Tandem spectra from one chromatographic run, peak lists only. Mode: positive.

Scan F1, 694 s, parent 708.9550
**+++ (>50%)** 708.9650
**++ (10-50%)** 687.4570
**+ (<10%)** 184.0691, 280.2303, 318.2422, 322.9293, 378.2582, 464.2649, 526.0022, 535.3327, 609.0670, 616.4305, 627.1856, 627.4349, 628.0157, 665.0438, 666.3840, 674.5513, 695.1344

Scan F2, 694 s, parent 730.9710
**+++ (>50%)** 730.9744
**++ (10-50%)** 520.8333
**+ (<10%)** 101.0935, 144.9943, 252.1599, 303.1023, 347.2432, 463.9964, 527.6124, 548.3743, 552.2905, 554.9638, 608.9503, 639.7761, 685.3452, 688.2731, 691.2979, 691.3669

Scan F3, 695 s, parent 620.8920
**+++ (>50%)** 220.9451, 517.3162
**++ (10-50%)** 121.9513, 132.1036, 146.0640, 207.0755, 212.1317, 243.0835, 308.1145, 389.2619, 411.2842, 422.4318, 464.7920, 491.3071, 497.3849, 498.2377, 499.3785, 502.2567, 512.9594, 576.3248, 578.4209

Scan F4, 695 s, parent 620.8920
**+++ (>50%)** 210.0939, 620.8990
**++ (10-50%)** 122.9318, 149.1000, 197.1130, 217.0892, 223.9570, 225.8697, 243.1444, 244.8590, 318.8910, 359.2111, 389.2680, 425.1302, 433.1713, 456.2807, 462.1909, 463.3201, 475.7798, 548.1964, 578.3978, 585.4171

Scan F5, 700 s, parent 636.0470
**+++ (>50%)** 343.2087, 454.2938, 491.3396, 626.7836, 634.3048
**++ (10-50%)** 95.0854, 128.0683, 283.8444, 340.1450, 344.1302, 359.1005, 363.2285, 365.2773, 378.1807, 384.9519, 427.2617, 491.2701, 555.0893, 577.2421, 596.1525

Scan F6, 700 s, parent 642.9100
**+++ (>50%)** 642.9185
**++ (10-50%)** 284.2845, 453.1718
**+ (<10%)** 183.2035, 266.8723, 328.6977, 364.7438, 367.1958, 388.1822, 390.8390, 428.2089, 442.8703, 471.1832, 506.3725, 556.0398, 598.3066, 603.3091

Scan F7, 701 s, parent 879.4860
**+++ (>50%)** 879.4767
**+ (<10%)** 152.1124, 277.2177, 588.8690, 590.3257, 684.9782, 728.3145, 745.1492, 749.5629, 796.9378, 833.4828, 839.9445, 871.9373

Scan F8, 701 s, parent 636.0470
**+++ (>50%)** 289.0839, 360.2551, 636.0504
**++ (10-50%)** 159.1211, 171.0977, 199.0986, 233.1045, 278.1518, 322.9048, 348.2719, 369.0734, 555.4813, 578.4317, 608.3704, 608.3914, 618.2995, 619.2690, 627.3468

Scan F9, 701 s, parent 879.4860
**+++ (>50%)** 879.4749
**++ (10-50%)** 267.1419
**+ (<10%)** 317.1317, 697.3379, 734.3922, 815.6602, 832.5042, 833.4557

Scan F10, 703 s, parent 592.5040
**+++ (>50%)** 208.0264, 366.1553, 408.1602
**++ (10-50%)** 90.9757, 129.0518, 268.1626, 308.9457, 310.0681, 395.2420, 502.9478, 534.2503, 553.3422, 561.3698, 575.3065, 592.5069

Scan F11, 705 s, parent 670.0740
**+++ (>50%)** 439.2709, 495.5663
**++ (10-50%)** 177.1131, 251.1601, 315.1378, 321.1920, 419.0351, 427.2002, 428.8603, 443.2833, 451.3394, 482.1927, 540.0482, 542.8013, 622.8942, 658.4453

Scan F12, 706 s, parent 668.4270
**+++ (>50%)** 323.1864, 643.0604
**++ (10-50%)** 171.1190, 172.1080, 193.1261, 260.9630, 275.9449, 320.1841, 333.9268, 352.9608, 398.8501, 478.1972, 504.3081, 523.4858, 570.3476, 650.4850, 651.3387

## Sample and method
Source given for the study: cover crops
Preparation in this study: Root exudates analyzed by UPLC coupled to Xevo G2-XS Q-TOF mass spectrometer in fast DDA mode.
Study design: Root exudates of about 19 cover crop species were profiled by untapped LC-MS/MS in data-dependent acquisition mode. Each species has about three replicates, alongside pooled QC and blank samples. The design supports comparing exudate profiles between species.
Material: root exudate
Data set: CoverCrop RootExudates LCMS/MS DDA
Repository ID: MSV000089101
